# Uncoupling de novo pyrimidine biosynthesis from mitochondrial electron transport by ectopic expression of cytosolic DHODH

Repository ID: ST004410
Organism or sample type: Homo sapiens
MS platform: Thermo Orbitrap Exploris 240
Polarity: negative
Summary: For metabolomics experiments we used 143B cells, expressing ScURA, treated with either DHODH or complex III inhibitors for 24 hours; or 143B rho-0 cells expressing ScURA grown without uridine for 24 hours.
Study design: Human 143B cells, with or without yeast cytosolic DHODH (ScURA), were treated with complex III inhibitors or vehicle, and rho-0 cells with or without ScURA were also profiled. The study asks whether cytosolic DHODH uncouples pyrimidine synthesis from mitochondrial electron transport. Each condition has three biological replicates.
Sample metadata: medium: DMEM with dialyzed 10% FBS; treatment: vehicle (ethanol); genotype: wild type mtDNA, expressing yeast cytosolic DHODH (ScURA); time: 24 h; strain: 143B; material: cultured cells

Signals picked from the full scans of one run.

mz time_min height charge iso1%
188.093 7.38 1.3e5 - -
278.981 7.39 8.0e5 - -
116.929 7.39 5.0e5 - -
842.165 7.39 4.4e5 1 32
149.046 7.39 2.8e5 - -
103.999 7.39 2.5e5 - -
194.906 7.39 2.5e5 - -
72.993 7.39 1.7e5 - -
326.123 7.39 1.6e5 - -
508.121 7.41 2.7e5 - -
239.065 7.41 2.7e5 - -
330.055 7.41 1.8e5 - -
539.146 7.41 1.8e5 - -
457.167 7.42 4.2e5 - -
226.865 7.42 3.2e5 - -
241.012 7.42 2.7e5 - -
517.164 7.42 1.9e5 - -
265.021 7.44 4.1e5 - -
309.109 7.44 3.5e5 - -
402.164 7.44 3.0e5 - -
403.102 7.44 1.5e5 - -
75.009 7.45 9.7e5 - -
112.986 7.45 6.7e5 - -
657.124 7.45 3.1e5 - -
116.072 7.45 1.3e5 - -
496.109 7.47 5.4e5 - -
481.164 7.49 6.4e5 - -
459.169 7.49 2.5e5 - -
487.178 7.49 2.5e5 - -
143.071 7.50 2.4e5 - -
329.087 7.50 2.4e5 - -
165.041 7.50 1.7e5 - -
76.519 7.50 1.7e5 - -
319.027 7.52 1.7e5 - -
145.058 7.53 9.5e5 - -
145.058 7.53 9.4e5 - -
356.149 7.53 7.3e5 - -
226.862 7.53 5.9e5 - -
128.055 7.53 2.2e5 - -
243.039 7.55 3.0e5 - -
109.041 7.55 2.2e5 - -
347.050 7.56 3.5e5 - -
213.150 7.56 1.9e5 - -
493.120 7.58 6.7e5 - -
146.059 7.59 9.7e5 - -
145.066 7.59 9.4e5 - -
830.153 7.59 4.5e5 - -
475.147 7.59 3.3e5 - -
495.115 7.59 2.4e5 - -
297.244 7.59 2.3e5 - -
167.044 7.61 7.6e5 - -
346.055 7.61 7.1e5 - -
389.113 7.61 2.1e5 - -
193.035 7.61 2.0e5 - -
76.519 7.63 4.9e5 - -
288.066 7.63 4.4e5 - -
662.604 7.63 3.3e5 - -
508.065 7.63 2.3e5 - -
433.103 7.64 6.9e5 - -
76.970 7.64 4.3e5 - -
73.567 7.64 4.1e5 - -
254.078 7.64 2.6e5 - -
228.099 7.64 2.4e5 - -
121.041 7.66 9.8e5 - -
306.088 7.66 8.5e5 - -
328.128 7.66 4.5e5 - -
404.053 7.66 3.0e5 - -
257.078 7.66 2.5e5 - -
96.977 7.66 2.1e5 - -
299.026 7.66 1.7e5 - -
218.067 7.67 5.5e5 - -
68.129 7.69 3.5e5 - -
361.996 7.69 2.3e5 - -
308.067 7.69 1.9e5 - -
306.067 7.70 1.1e6 - -
95.980 7.70 3.2e5 - -
131.071 7.70 1.7e5 - -
635.143 7.72 1.2e6 1 29
76.520 7.72 6.1e5 - -
321.088 7.73 9.2e5 - -
98.025 7.73 5.4e5 - -
616.160 7.75 1.6e5 - -
226.864 7.77 5.0e5 - -
818.208 7.77 2.9e5 - -
796.227 7.78 1.2e6 1 28
80.965 7.78 5.3e5 - -
170.046 7.80 1.5e6 - -
161.046 7.80 1.1e6 - -
84.009 7.80 3.8e5 - -
144.067 7.80 2.9e5 - -
82.030 7.80 2.9e5 - -
153.036 7.80 2.6e5 - -
131.035 7.80 2.6e5 - -
490.146 7.81 3.0e5 - -
434.087 7.83 5.1e5 - -
482.040 7.83 2.0e5 - -
511.124 7.84 2.7e5 - -
189.054 7.84 2.6e5 - -
489.142 7.86 1.3e6 - -
302.099 7.86 4.5e5 - -
